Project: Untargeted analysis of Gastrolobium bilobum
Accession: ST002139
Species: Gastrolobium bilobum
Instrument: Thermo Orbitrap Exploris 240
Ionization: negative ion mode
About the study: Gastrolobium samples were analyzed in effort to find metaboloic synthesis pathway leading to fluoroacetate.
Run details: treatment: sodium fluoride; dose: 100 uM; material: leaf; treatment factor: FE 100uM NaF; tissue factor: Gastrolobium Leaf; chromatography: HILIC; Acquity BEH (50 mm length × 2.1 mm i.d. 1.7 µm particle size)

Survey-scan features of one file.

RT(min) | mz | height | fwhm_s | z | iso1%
1.14 | 362.8750 | 6.4e4 | 1 | - | -
1.14 | 219.0079 | 6.2e4 | 1 | - | -
1.14 | 165.0227 | 5.3e4 | 1 | - | -
1.15 | 61.9895 | 6.8e4 | 1 | - | -
1.15 | 327.0236 | 1.2e5 | 3 | - | -
1.15 | 159.0299 | 1.1e5 | 2 | - | -
1.15 | 331.9478 | 9.0e4 | 3 | - | -
1.15 | 280.9157 | 6.6e4 | 6 | - | -
1.15 | 229.9971 | 3.2e5 | 7 | - | -
1.15 | 272.0260 | 2.3e5 | 5 | - | -
1.15 | 226.0124 | 8.9e4 | 3 | - | -
1.15 | 111.0197 | 6.0e4 | 1 | - | -
1.15 | 199.0645 | 2.0e5 | 6 | - | -
1.15 | 173.9262 | 1.8e5 | 10 | - | -
1.15 | 68.9959 | 8.6e4 | 5 | - | -
1.15 | 337.0190 | 7.2e4 | 2 | - | -
1.15 | 293.0809 | 6.6e4 | 3 | - | -
1.15 | 228.9999 | 1.8e5 | 5 | - | -
1.15 | 281.0449 | 1.6e5 | 2 | - | -
1.15 | 388.9926 | 1.2e5 | 2 | - | -
1.15 | 318.0520 | 9.8e4 | 6 | - | -
1.16 | 417.0788 | 3.7e5 | 3 | 1 | 26
1.16 | 245.0689 | 2.7e5 | 3 | - | -
1.16 | 311.0498 | 2.2e5 | 3 | - | -
1.16 | 340.0968 | 1.6e5 | 2 | - | -
1.16 | 356.0130 | 1.0e5 | 5 | - | -
1.16 | 80.9748 | 9.0e4 | 7 | - | -
1.16 | 294.0845 | 7.4e4 | 3 | - | -
1.16 | 212.0412 | 6.3e4 | 3 | - | -
1.16 | 144.9434 | 5.5e4 | 2 | - | -
1.16 | 407.0520 | 2.4e5 | 3 | - | -
1.16 | 292.0777 | 1.8e5 | 3 | - | -
1.16 | 246.0723 | 1.3e5 | 2 | - | -
1.16 | 317.0878 | 1.1e5 | 1 | - | -
1.16 | 383.9905 | 1.1e5 | 3 | - | -
1.16 | 340.9213 | 1.0e5 | 4 | - | -
1.16 | 248.0792 | 8.7e4 | 3 | - | -
1.16 | 307.9349 | 7.5e4 | 5 | - | -
1.16 | 239.0304 | 5.5e4 | 2 | - | -
1.16 | 390.8701 | 5.3e4 | 3 | - | -
1.16 | 359.0615 | 9.3e4 | 2 | - | -
1.16 | 282.0486 | 8.5e4 | 3 | - | -
1.16 | 118.0412 | 6.8e4 | 6 | - | -
1.16 | 342.9871 | 2.4e5 | 3 | - | -
1.16 | 61.0206 | 1.1e5 | 4 | - | -
1.16 | 148.0697 | 8.3e4 | 1 | - | -
1.16 | 283.0423 | 7.1e4 | 3 | - | -
1.16 | 245.0769 | 5.8e4 | 1 | - | -
1.16 | 230.0045 | 5.7e4 | 2 | - | -
1.17 | 310.0712 | 1.5e5 | 2 | - | -
1.17 | 302.0454 | 1.0e5 | 2 | - | -
1.17 | 360.9980 | 9.8e4 | 3 | - | -
1.17 | 291.0837 | 9.6e4 | 2 | - | -
1.17 | 321.0827 | 7.7e4 | 6 | - | -
1.17 | 191.9317 | 5.7e4 | 2 | - | -
1.17 | 289.9242 | 5.4e4 | 2 | - | -
1.17 | 391.1360 | 3.5e5 | 2 | 1 | 21
1.17 | 195.0511 | 2.4e5 | 7 | - | -
1.17 | 136.0518 | 2.2e5 | 6 | - | -
1.17 | 311.0747 | 1.8e5 | 3 | - | -
1.17 | 153.0590 | 1.1e5 | 6 | - | -
1.17 | 202.0738 | 9.9e4 | 2 | - | -
1.17 | 145.9237 | 5.6e4 | 1 | - | -
1.17 | 410.9742 | 5.4e4 | 1 | - | -
1.17 | 147.0663 | 5.6e5 | 3 | - | -
1.17 | 309.0680 | 3.9e5 | 3 | - | -
1.17 | 358.0587 | 2.2e5 | 3 | - | -
1.17 | 282.0395 | 1.7e5 | 3 | - | -
1.17 | 333.0945 | 1.1e5 | 2 | - | -
1.17 | 302.1359 | 9.3e4 | 3 | - | -
1.17 | 305.0011 | 6.8e4 | 1 | - | -
1.17 | 554.9969 | 5.8e4 | 2 | - | -
1.18 | 304.0288 | 7.1e4 | 3 | - | -
1.18 | 325.1142 | 3.7e5 | 3 | 1 | 21
1.18 | 230.9983 | 9.2e4 | 5 | - | -
1.18 | 325.1843 | 6.2e4 | 10 | - | -
1.18 | 323.0235 | 5.6e4 | 1 | - | -
1.18 | 209.0667 | 7.3e4 | 2 | - | -
1.18 | 130.0227 | 6.9e4 | 3 | - | -
1.18 | 99.0067 | 6.3e4 | 1 | - | -
1.18 | 92.0344 | 4.2e5 | 6 | - | -
1.18 | 268.0552 | 3.8e5 | 6 | - | -
1.18 | 308.0741 | 1.4e5 | 2 | - | -
1.18 | 393.1016 | 6.7e4 | 2 | - | -
1.18 | 436.8747 | 6.5e4 | 4 | - | -
1.18 | 194.9243 | 6.2e4 | 12 | - | -
1.18 | 185.0221 | 5.5e4 | 1 | - | -
1.19 | 328.0787 | 6.3e5 | 2 | 1 | 20
1.19 | 197.0429 | 8.0e4 | 6 | - | -
1.19 | 162.9399 | 7.0e4 | 5 | - | -
1.19 | 254.0294 | 1.2e5 | 3 | - | -
1.19 | 129.9758 | 9.9e4 | 5 | - | -
1.19 | 217.0580 | 6.0e5 | 4 | - | -
1.19 | 342.1042 | 5.7e5 | 3 | 1 | 23
1.19 | 192.0360 | 2.1e5 | 4 | - | -
1.19 | 315.0853 | 1.2e5 | 2 | - | -
1.19 | 364.1248 | 8.4e4 | 1 | - | -
1.19 | 89.0244 | 3.8e5 | 6 | - | -
1.20 | 253.0314 | 2.4e5 | 9 | - | -
1.20 | 189.9315 | 1.5e5 | 9 | - | -
1.20 | 258.9159 | 1.4e5 | 7 | - | -
1.20 | 254.0014 | 9.0e4 | 2 | - | -
1.20 | 268.0052 | 5.3e4 | 1 | - | -
1.20 | 84.0091 | 4.7e5 | 2 | - | -
1.20 | 188.9331 | 1.4e5 | 9 | - | -
1.20 | 503.2114 | 9.4e4 | 2 | - | -
1.20 | 244.0941 | 8.9e4 | 2 | - | -
1.20 | 356.1226 | 6.3e4 | 1 | - | -
1.20 | 312.0949 | 6.2e4 | 1 | - | -
1.20 | 323.0238 | 5.6e4 | 3 | - | -
1.21 | 425.1948 | 2.3e5 | 2 | 1 | 27
1.21 | 124.9840 | 1.1e5 | 3 | - | -
1.21 | 474.2345 | 1.2e5 | 1 | - | -
1.21 | 444.1724 | 7.6e4 | 3 | - | -
1.21 | 243.8992 | 2.6e5 | 4 | - | -
1.21 | 186.8976 | 1.2e5 | 5 | - | -
1.21 | 240.9022 | 8.5e4 | 5 | - | -
1.21 | 50.2463 | 5.8e4 | 2 | - | -
1.21 | 326.9035 | 5.6e4 | 2 | - | -
1.21 | 132.9918 | 1.8e5 | 9 | - | -
1.21 | 144.9433 | 5.9e4 | 4 | - | -
1.21 | 305.0025 | 5.5e4 | 2 | - | -
1.22 | 215.8803 | 8.0e4 | 5 | - | -
1.22 | 201.0265 | 7.6e4 | 2 | - | -
1.22 | 405.0065 | 5.2e4 | 3 | - | -
1.22 | 68.9957 | 8.8e4 | 1 | - | -
1.22 | 168.8872 | 7.9e4 | 5 | - | -
1.22 | 163.9288 | 6.5e4 | 4 | - | -
1.22 | 281.0515 | 2.9e5 | 5 | - | -
1.22 | 245.8949 | 1.1e5 | 4 | - | -
1.23 | 192.9287 | 1.4e5 | 7 | - | -
1.23 | 213.8832 | 9.4e4 | 3 | - | -
1.23 | 171.9469 | 6.9e4 | 5 | - | -
1.23 | 408.1513 | 6.0e4 | 2 | - | -
1.23 | 192.9109 | 5.5e4 | 2 | - | -
1.23 | 461.1668 | 1.8e5 | 2 | 1 | 35
1.23 | 451.1377 | 5.3e4 | 1 | - | -
1.23 | 136.9098 | 5.2e4 | 5 | - | -
1.23 | 89.0244 | 5.7e5 | 2 | - | -
1.23 | 478.1567 | 2.9e5 | 2 | 1 | 24
1.23 | 449.2027 | 8.1e4 | 6 | - | -
1.23 | 388.0919 | 5.8e4 | 2 | - | -
1.23 | 427.1816 | 5.2e4 | 1 | - | -
1.23 | 466.1931 | 9.2e4 | 5 | - | -
1.23 | 188.8947 | 6.7e4 | 4 | - | -
1.23 | 335.8910 | 6.5e4 | 4 | - | -
1.23 | 547.1571 | 5.8e4 | 4 | - | -
1.23 | 503.1772 | 5.7e4 | 1 | - | -
1.23 | 159.8868 | 5.3e4 | 9 | - | -
1.24 | 520.1671 | 8.1e4 | 1 | - | -
1.24 | 245.0303 | 6.4e4 | 5 | - | -
1.24 | 394.0990 | 7.2e4 | 2 | - | -
1.24 | 311.1349 | 5.3e4 | 5 | - | -
1.24 | 189.0768 | 3.3e5 | 2 | - | -
1.24 | 328.1248 | 5.6e4 | 3 | - | -
1.25 | 207.9186 | 2.4e5 | 8 | - | -
1.25 | 224.9088 | 1.5e5 | 5 | - | -
1.25 | 141.8681 | 1.4e5 | 3 | - | -
1.25 | 568.2606 | 6.5e4 | 1 | - | -
1.25 | 212.8848 | 1.4e5 | 5 | - | -
1.25 | 506.1878 | 1.0e5 | 2 | - | -
1.25 | 199.8869 | 9.4e4 | 3 | - | -
1.25 | 188.8615 | 8.9e4 | 7 | - | -
1.25 | 451.2016 | 8.6e4 | 3 | - | -
1.25 | 182.8967 | 6.4e4 | 5 | - | -
1.25 | 145.9417 | 5.4e4 | 4 | - | -
1.25 | 89.0244 | 6.2e5 | 1 | - | -
1.25 | 197.8898 | 2.1e5 | 4 | - | -
1.25 | 180.8997 | 1.5e5 | 7 | - | -
1.25 | 170.8709 | 1.1e5 | 3 | - | -
1.25 | 228.9997 | 1.1e5 | 3 | - | -
1.25 | 252.0749 | 9.1e4 | 2 | - | -
1.25 | 188.9493 | 8.5e4 | 3 | - | -
1.25 | 458.1518 | 5.4e4 | 1 | - | -
1.25 | 438.1307 | 5.2e4 | 3 | - | -
1.25 | 323.1348 | 8.6e4 | 4 | - | -
1.25 | 146.9234 | 7.2e4 | 5 | - | -
1.26 | 191.9321 | 6.8e4 | 5 | - | -
1.26 | 227.0534 | 5.5e4 | 1 | - | -
1.26 | 369.1403 | 5.8e5 | 3 | - | -
1.26 | 437.1274 | 2.4e5 | 3 | - | -
1.26 | 143.8652 | 8.7e4 | 7 | - | -
1.27 | 359.1115 | 2.8e5 | 3 | 1 | 14
1.27 | 250.0429 | 8.9e4 | 2 | - | -
1.27 | 161.0820 | 1.4e5 | 3 | - | -
1.27 | 370.1438 | 1.2e5 | 3 | - | -
1.27 | 157.8719 | 1.1e5 | 10 | - | -
1.27 | 227.0557 | 8.3e4 | 4 | - | -
1.27 | 103.0036 | 5.7e5 | 1 | - | -
1.27 | 441.1614 | 3.3e5 | 1 | 1 | 25
1.27 | 362.8747 | 1.5e5 | 4 | 1 | 31
1.27 | 410.0517 | 1.1e5 | 2 | - | -
1.27 | 188.8876 | 5.2e4 | 4 | - | -
1.27 | 284.0356 | 2.5e5 | 3 | - | -
1.27 | 465.1445 | 6.8e4 | 2 | - | -
1.27 | 427.1455 | 6.1e4 | 1 | - | -
1.28 | 360.0549 | 4.6e5 | 3 | 1 | 16
1.28 | 194.9886 | 5.6e4 | 8 | - | -
1.28 | 310.0498 | 5.4e5 | 2 | - | -
1.28 | 235.9188 | 6.3e4 | 2 | - | -
